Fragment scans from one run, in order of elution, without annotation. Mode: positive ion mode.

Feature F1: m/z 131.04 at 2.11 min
102.9482 : 4, 112.9558 : 100, 119.9509 : 17

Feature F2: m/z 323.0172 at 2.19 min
223.0391 : 6, 251.0341 : 53, 295.0239 : 72, 304.0243 : 52, 305.0278 : 11, 323.0188 : 100

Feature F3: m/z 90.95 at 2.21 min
53.0311 : 13, 58.0454 : 12, 70.0058 : 13, 72.9371 : 25, 78.9989 : 100, 79.9965 : 34, 82.9444 : 13, 83.9967 : 56, 88.0042 : 52, 88.0966 : 16, 89.0018 : 24

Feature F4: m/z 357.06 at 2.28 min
266.9995 : 50, 267.9990 : 64, 268.9958 : 100, 269.9779 : 6, 270.9749 : 8, 285.0100 : 27, 286.0096 : 36, 287.0064 : 58, 340.0389 : 5, 341.0354 : 10

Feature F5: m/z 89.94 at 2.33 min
61.0903 : 13, 77.9988 : 100, 78.9988 : 92, 79.0701 : 16, 81.8751 : 15, 82.9965 : 67, 83.9967 : 36, 88.0042 : 49

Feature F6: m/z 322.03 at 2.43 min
223.0392 : 7, 251.0341 : 67, 295.0240 : 89, 304.0244 : 100, 305.0278 : 4

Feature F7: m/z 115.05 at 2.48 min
51.9351 : 32, 58.0016 : 30, 65.8880 : 34, 69.9273 : 35, 73.9062 : 34, 74.9664 : 31, 91.9558 : 40, 91.9582 : 34, 93.9224 : 36, 96.9374 : 100, 97.0646 : 66

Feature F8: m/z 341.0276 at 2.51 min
322.0348 : 11, 323.0189 : 74, 324.0074 : 9, 324.9866 : 100

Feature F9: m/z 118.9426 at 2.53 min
64.9155 : 63, 73.9091 : 60, 83.9416 : 100, 86.9391 : 63, 91.0414 : 53, 94.9280 : 66, 102.9481 : 89, 113.9911 : 66

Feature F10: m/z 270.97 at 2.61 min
65.8889 : 13, 96.0585 : 10, 96.9190 : 9, 114.9893 : 10, 119.9509 : 70, 119.9755 : 12, 131.1411 : 14, 147.0044 : 11, 161.8428 : 11, 165.8285 : 10, 189.9561 : 13, 190.9400 : 49, 204.8748 : 11, 214.1467 : 11, 230.0484 : 10, 252.8289 : 40, 253.9641 : 100, 254.9613 : 86, 265.0220 : 11, 268.3193 : 12

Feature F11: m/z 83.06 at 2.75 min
53.6032 : 22, 54.4588 : 18, 54.6832 : 25, 55.6680 : 27, 56.0495 : 100, 56.8567 : 27, 57.9332 : 24, 62.4803 : 23, 63.5083 : 20, 67.3793 : 21, 67.5640 : 24, 80.9630 : 24, 81.3489 : 23

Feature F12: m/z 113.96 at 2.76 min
55.0359 : 52, 55.0795 : 50, 56.0040 : 51, 58.8953 : 47, 87.0556 : 76, 94.9850 : 56, 102.9482 : 100, 103.0538 : 61, 110.0729 : 50

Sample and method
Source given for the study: environmental samples
MS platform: LTQ Orbitrap Velos Pro
Preparation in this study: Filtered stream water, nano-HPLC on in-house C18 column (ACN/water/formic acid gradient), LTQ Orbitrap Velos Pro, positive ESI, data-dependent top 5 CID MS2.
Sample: setting: East Elk stream; treatment: DBNPA biocide; material: stream water; microcosm type: biotic; health: hydraulic fracturing unimpacted; time: day 0
Dataset: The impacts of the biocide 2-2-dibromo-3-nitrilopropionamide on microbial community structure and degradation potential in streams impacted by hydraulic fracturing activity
